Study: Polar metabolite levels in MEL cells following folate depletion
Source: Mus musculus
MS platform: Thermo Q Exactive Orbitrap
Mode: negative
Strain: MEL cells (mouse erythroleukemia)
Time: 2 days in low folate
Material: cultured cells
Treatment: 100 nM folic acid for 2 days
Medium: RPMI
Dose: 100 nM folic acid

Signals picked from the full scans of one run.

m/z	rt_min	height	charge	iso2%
289.950	12.05	1.0e5	-	-
314.947	12.05	9.7e4	-	-
132.995	12.05	8.3e4	-	-
259.974	12.05	8.3e4	-	-
439.089	12.05	6.5e4	-	-
290.947	12.05	6.3e4	-	-
348.917	12.05	6.3e4	-	-
269.943	12.05	6.1e4	-	-
211.972	12.05	5.9e4	-	-
137.005	12.05	4.1e4	-	-
504.088	12.07	2.6e4	-	-
229.047	12.09	1.1e5	-	-
594.929	12.09	9.3e4	-	-
137.036	12.09	4.8e4	-	-
501.961	12.09	3.6e4	-	-
515.923	12.11	5.9e4	1	-
272.993	12.13	5.6e5	-	-
111.020	12.13	4.0e5	-	-
526.913	12.13	3.2e5	1	-
505.433	12.13	2.9e5	1	-
417.023	12.13	2.3e5	-	-
500.961	12.13	2.1e5	2	-
482.926	12.13	1.6e5	-	-
158.925	12.13	1.6e5	-	-
264.953	12.13	1.6e5	-	-
264.943	12.13	1.5e5	-	-
501.936	12.13	1.4e5	-	-
512.922	12.13	1.3e5	2	-
174.938	12.13	1.2e5	-	-
511.945	12.13	1.2e5	1	-
282.954	12.13	1.1e5	-	-
260.861	12.13	9.3e4	-	-
542.930	12.13	9.1e4	-	-
267.438	12.13	8.3e4	-	-
230.459	12.13	8.1e4	-	-
542.889	12.13	7.1e4	-	-
304.983	12.13	6.4e4	-	-
372.985	12.13	6.4e4	-	-
512.447	12.13	3.6e4	2	-
163.062	12.13	3.6e4	-	-
505.461	12.15	4.2e4	-	-
520.909	12.17	5.3e5	1	-
392.905	12.17	3.3e5	1	14
200.994	12.17	2.7e5	-	-
240.978	12.17	2.2e5	-	-
302.967	12.17	2.2e5	-	-
259.951	12.17	2.1e5	-	-
169.493	12.17	1.8e5	-	-
359.990	12.17	1.8e5	-	-
522.942	12.17	1.7e5	1	-
360.959	12.17	1.5e5	-	-
281.973	12.17	1.3e5	-	-
376.936	12.17	1.3e5	-	-
564.954	12.17	1.2e5	-	-
306.998	12.17	8.4e4	-	-
674.938	12.17	8.2e4	-	-
535.885	12.17	8.2e4	-	-
265.468	12.17	8.0e4	-	-
129.092	12.17	7.9e4	-	-
398.957	12.17	7.6e4	-	-
320.978	12.17	7.0e4	-	-
262.947	12.17	6.5e4	-	-
138.980	12.17	6.2e4	-	-
380.959	12.17	6.1e4	-	-
397.951	12.17	6.0e4	-	-
560.890	12.17	5.0e4	-	-
376.947	12.17	4.8e4	-	-
76.992	12.17	4.4e4	-	-
502.437	12.17	3.4e4	-	-
144.980	12.21	2.7e5	-	-
844.936	12.21	1.6e5	-	-
414.973	12.21	1.6e5	-	-
678.990	12.21	1.2e5	-	-
312.950	12.21	9.4e4	-	-
299.957	12.21	9.2e4	-	-
409.045	12.21	7.8e4	-	-
241.012	12.21	7.6e4	-	-
269.951	12.21	5.9e4	-	-
822.962	12.21	5.9e4	-	-
553.921	12.21	5.4e4	-	-
97.960	12.21	5.2e4	-	-
508.933	12.21	4.7e4	-	-
176.937	12.21	3.8e4	-	-
516.446	12.21	2.7e4	-	-
436.957	12.24	5.5e5	-	-
360.972	12.24	4.8e5	-	-
98.956	12.24	4.6e5	-	-
196.924	12.24	4.2e5	-	-
211.002	12.24	2.9e5	-	-
602.901	12.24	2.5e5	-	-
437.926	12.24	2.3e5	-	-
191.008	12.24	2.1e5	-	-
190.933	12.24	2.0e5	-	-
191.035	12.24	1.7e5	-	-
246.978	12.24	1.7e5	-	-
126.989	12.24	1.6e5	-	-
300.945	12.24	1.5e5	-	-
152.918	12.24	1.4e5	-	-
388.936	12.24	1.3e5	-	-
218.459	12.24	1.3e5	-	-
114.996	12.24	1.3e5	-	-
136.940	12.24	1.1e5	-	-
195.927	12.24	1.1e5	-	-
696.963	12.24	1.0e5	-	-
358.961	12.24	9.9e4	-	-
339.007	12.24	9.6e4	-	-
335.990	12.24	9.3e4	-	-
138.971	12.24	9.0e4	-	-
176.917	12.24	8.8e4	-	-
458.939	12.24	7.0e4	-	-
101.061	12.24	6.8e4	-	-
152.535	12.24	4.6e4	-	-
174.947	12.24	4.2e4	-	-
391.034	12.28	4.9e5	-	-
118.942	12.28	4.6e5	-	-
375.039	12.28	3.7e5	-	-
228.967	12.28	1.8e5	-	-
216.020	12.28	1.7e5	-	-
310.958	12.28	1.2e5	-	-
272.042	12.28	1.2e5	-	-
216.910	12.28	1.2e5	-	-
359.955	12.28	1.1e5	-	-
125.900	12.28	1.1e5	-	-
168.999	12.28	1.1e5	-	-
405.017	12.28	1.1e5	-	-
390.037	12.28	1.1e5	-	-
363.036	12.28	1.0e5	-	-
252.982	12.28	9.8e4	-	-
406.994	12.28	9.4e4	-	-
95.006	12.28	9.2e4	-	-
167.992	12.28	8.8e4	-	-
374.042	12.28	8.2e4	-	-
130.999	12.28	6.3e4	-	-
425.004	12.28	6.1e4	-	-
134.961	12.28	4.5e4	-	-
91.040	12.28	3.3e4	-	-
310.969	12.32	9.9e4	-	-
299.029	12.32	8.8e4	-	-
232.989	12.32	6.9e4	-	-
463.005	12.32	6.9e4	-	-
250.987	12.32	5.4e4	-	-
145.051	12.32	5.3e4	-	-
102.028	12.32	3.9e4	-	-
506.059	12.32	3.3e4	-	-
466.968	12.32	3.3e4	-	-
98.967	12.36	1.6e5	-	-
168.082	12.36	5.9e4	-	-
191.001	12.36	5.0e4	-	-
183.997	12.40	4.4e5	-	-
371.976	12.40	3.1e5	-	-
205.036	12.40	1.0e5	-	-
154.015	12.40	5.9e4	-	-
168.013	12.40	5.4e4	-	-
114.937	12.40	4.7e4	-	-
504.441	12.40	2.9e4	-	-
230.530	12.44	1.5e5	-	-
365.037	12.44	1.4e5	-	-
521.958	12.44	1.4e5	-	-
492.963	12.44	1.3e5	-	-
450.950	12.44	1.3e5	-	-
462.068	12.44	1.0e5	-	-
390.983	12.44	9.7e4	-	-
281.481	12.44	8.0e4	-	-
493.455	12.44	7.6e4	2	-
421.469	12.44	7.6e4	-	-
110.036	12.44	3.5e4	-	-
252.469	12.48	5.6e5	-	-
260.475	12.48	3.2e5	2	-
301.532	12.48	2.0e5	-	-
525.929	12.48	1.5e5	1	-
264.976	12.48	1.4e5	-	-
519.925	12.48	7.8e4	-	-
252.970	12.48	7.7e4	-	-
299.465	12.48	7.2e4	-	-
537.936	12.48	6.9e4	-	-
240.486	12.48	6.3e4	-	-
259.459	12.48	6.1e4	-	-
504.449	12.48	4.2e4	-	-
511.937	12.48	3.9e4	-	-
423.982	12.48	3.7e4	-	-
585.953	12.48	2.7e4	-	-
87.009	12.52	3.3e5	-	-
322.046	12.52	6.6e4	-	-
191.037	12.52	5.4e4	-	-
300.459	12.52	4.1e4	-	-
152.928	12.52	2.9e4	-	-
338.041	12.56	7.5e4	-	-
107.934	12.56	4.8e4	-	-
197.959	12.56	4.5e4	-	-
127.898	12.56	4.4e4	-	-
72.970	12.56	3.5e4	-	-
336.328	12.56	3.5e4	-	-
187.098	12.56	3.1e4	-	-
399.011	12.59	1.3e5	-	-
500.973	12.59	8.1e4	-	-
319.032	12.59	6.7e4	-	-
127.040	12.59	4.6e4	-	-
190.036	12.59	3.6e4	-	-
451.950	12.59	2.9e4	-	-
284.268	12.59	2.8e4	-	-
134.048	12.63	6.6e4	-	-
115.040	12.63	6.2e4	-	-
522.942	12.63	5.2e4	-	-
260.967	12.63	4.1e4	-	-
449.953	12.63	4.0e4	-	-
164.984	12.63	3.1e4	-	-
96.978	12.67	1.9e5	-	-
154.999	12.67	9.2e4	-	-
412.912	12.67	8.8e4	-	-
429.022	12.67	7.7e4	-	-
253.218	12.67	6.4e4	-	-
131.083	12.67	4.2e4	-	-
114.020	12.67	4.2e4	-	-
385.064	12.67	3.7e4	-	-
82.030	12.67	2.6e4	-	-
308.979	12.71	2.1e5	-	-
191.030	12.71	2.0e5	-	-
189.005	12.71	1.8e5	-	-
153.986	12.71	8.3e4	-	-
426.892	12.71	4.7e4	-	-
432.911	12.71	4.5e4	-	-
402.274	12.71	3.4e4	-	-
410.915	12.75	5.1e5	1	-
247.010	12.75	2.9e5	-	-
211.002	12.75	2.8e5	-	-
229.012	12.75	2.0e5	-	-
410.928	12.75	1.8e5	-	-
422.089	12.75	1.0e5	-	-
176.936	12.75	8.6e4	-	-
125.900	12.75	7.7e4	-	-
193.969	12.75	5.3e4	-	-
96.985	12.75	4.8e4	-	-
312.951	12.75	4.3e4	-	-
432.897	12.75	3.3e4	-	-
234.984	12.75	3.1e4	-	-
450.873	12.75	2.9e4	-	-
72.993	12.75	2.9e4	-	-
158.944	12.75	2.6e4	-	-
171.067	12.79	6.5e4	-	-
174.947	12.79	4.8e4	-	-
132.868	12.79	3.7e4	-	-
235.122	12.79	3.6e4	-	-
87.045	12.79	3.5e4	-	-
252.054	12.79	3.0e4	-	-
349.043	12.83	4.4e5	1	-
85.030	12.83	4.1e5	-	-
110.025	12.83	3.0e5	-	-
354.961	12.83	8.9e4	-	-
177.029	12.83	7.4e4	-	-
73.030	12.83	5.7e4	-	-
190.951	12.83	3.7e4	-	-
90.972	12.87	5.1e5	-	-
87.009	12.87	2.4e5	-	-
276.984	12.87	1.4e5	-	-
154.966	12.87	1.2e5	-	-
275.987	12.87	3.0e4	-	-
96.978	12.91	1.6e5	-	-
338.050	12.91	1.4e5	-	-
197.987	12.91	1.4e5	-	-
351.058	12.91	6.3e4	-	-
175.033	12.91	4.3e4	-	-
155.072	12.91	3.0e4	-	-
257.925	12.91	2.7e4	-	-
277.145	12.91	2.6e4	-	-
367.053	12.95	1.8e5	1	-
226.997	12.95	5.8e4	-	-
326.044	12.95	4.2e4	-	-
219.052	12.95	3.8e4	-	-
191.091	12.95	3.2e4	-	-
467.084	12.95	3.2e4	-	-
147.067	12.95	2.7e4	-	-
191.011	12.99	1.0e5	-	-
356.977	12.99	6.5e4	-	-
390.117	12.99	3.1e4	-	-
524.984	13.03	2.0e5	1	-
288.950	13.03	3.7e4	-	-
242.962	13.03	3.6e4	-	-
219.532	13.03	3.1e4	-	-
248.974	13.03	2.5e4	-	-
313.005	13.05	2.2e5	-	-
546.954	13.05	1.8e5	1	15
191.012	13.05	1.1e5	-	-
272.973	13.05	1.0e5	-	-
440.073	13.05	9.5e4	-	-
134.048	13.05	7.5e4	-	-
601.012	13.05	4.9e4	-	-
297.154	13.05	4.9e4	-	-
370.022	13.05	4.7e4	-	-
152.535	13.05	3.3e4	-	-
261.989	13.05	3.2e4	-	-
190.949	13.05	3.2e4	-	-
257.968	13.05	3.1e4	-	-
501.218	13.05	2.7e4	-	-
90.972	13.07	5.5e5	-	-
191.027	13.07	9.4e4	-	-
581.914	13.07	6.6e4	-	-
171.103	13.07	4.5e4	-	-
249.026	13.07	2.6e4	-	-
362.052	13.10	1.8e5	-	-
191.029	13.10	1.1e5	-	-
289.011	13.10	7.4e4	-	-
278.999	13.10	7.2e4	-	-
312.009	13.10	6.0e4	-	-
463.988	13.10	6.0e4	-	-
296.883	13.10	5.4e4	-	-
562.934	13.10	5.3e4	-	-
191.032	13.10	4.4e4	-	-
279.462	13.10	4.2e4	-	-
256.903	13.10	4.2e4	-	-
102.020	13.10	3.4e4	-	-
468.068	13.10	3.2e4	-	-
323.063	13.10	2.8e4	-	-
164.984	13.10	2.8e4	-	-
191.034	13.10	2.8e4	-	-
312.173	13.10	2.7e4	-	-
599.912	13.10	2.6e4	-	-
134.961	13.10	2.6e4	-	-
202.944	13.10	2.5e4	-	-
116.983	13.12	3.8e5	-	-
565.936	13.12	2.4e5	1	14
105.020	13.12	2.4e5	-	-
559.933	13.12	2.1e5	1	-
532.969	13.12	1.3e5	2	-
220.505	13.12	1.1e5	-	-
544.456	13.12	5.8e4	-	-
551.944	13.12	5.3e4	-	-
554.948	13.12	5.0e4	2	-
163.025	13.12	4.6e4	-	-
587.918	13.12	4.4e4	-	-
135.046	13.12	3.8e4	-	-
260.488	13.12	3.6e4	-	-
118.999	13.12	3.3e4	-	-
248.024	13.12	2.9e4	-	-
540.958	13.12	2.7e4	-	-
323.030	13.12	2.6e4	-	-
237.008	13.12	2.6e4	-	-
90.972	13.15	5.4e5	-	-
272.472	13.15	2.7e5	-	-
78.959	13.15	1.9e5	-	-
244.047	13.15	1.0e5	-	-
561.493	13.15	4.6e4	-	-
94.978	13.15	4.0e4	-	-
191.107	13.15	3.6e4	-	-
376.101	13.15	3.5e4	-	-
158.926	13.15	3.1e4	-	-
157.051	13.15	3.1e4	-	-
154.976	13.15	2.9e4	-	-
641.933	13.17	4.0e4	-	-
154.088	13.17	2.8e4	-	-
663.916	13.17	2.7e4	-	-
498.511	13.20	9.0e4	2	-
225.526	13.20	5.9e4	-	-
204.035	13.20	4.5e4	-	-
520.493	13.20	2.9e4	-	-
191.013	13.22	6.5e4	-	-
170.997	13.22	5.7e4	-	-
509.503	13.22	3.6e4	-	-
240.054	13.22	3.2e4	-	-
141.020	13.22	2.7e4	-	-
518.959	13.22	2.5e4	-	-
226.532	13.25	4.4e5	2	-
475.050	13.25	2.7e5	1	-
96.978	13.25	1.8e5	-	-
115.077	13.25	5.3e4	-	-
386.931	13.25	4.1e4	-	-
519.014	13.25	2.7e4	-	-
497.033	13.27	6.1e4	-	-
158.994	13.27	4.2e4	-	-
551.044	13.27	3.0e4	-	-
519.943	13.27	3.0e4	-	-
408.900	13.27	2.7e4	-	-
175.062	13.27	2.6e4	-	-
174.017	13.30	3.2e5	-	-
105.020	13.30	2.2e5	-	-
361.043	13.30	1.7e5	-	-
136.965	13.30	1.4e5	-	-
383.048	13.30	3.0e4	-	-
147.067	13.30	2.8e4	-	-
237.872	13.30	2.8e4	-	-
497.974	13.32	4.8e4	-	-
238.871	13.32	3.2e4	-	-
240.871	13.35	4.3e4	-	-
259.468	13.35	4.1e4	-	-
312.997	13.35	2.9e4	-	-
134.048	13.40	6.0e4	-	-
272.884	13.40	5.4e4	-	-
125.900	13.40	5.3e4	-	-
336.900	13.40	3.9e4	-	-
336.879	13.40	2.9e4	-	-
175.017	13.40	2.8e4	-	-
136.965	13.42	2.2e5	-	-
187.997	13.42	2.7e4	-	-
142.999	13.45	9.8e4	-	-
185.082	13.45	3.1e4	-	-
351.058	13.47	4.5e4	-	-
210.973	13.50	3.9e4	-	-
326.189	13.50	3.2e4	-	-
175.033	13.52	3.9e4	-	-
175.017	13.52	3.2e4	-	-
262.908	13.52	2.5e4	-	-
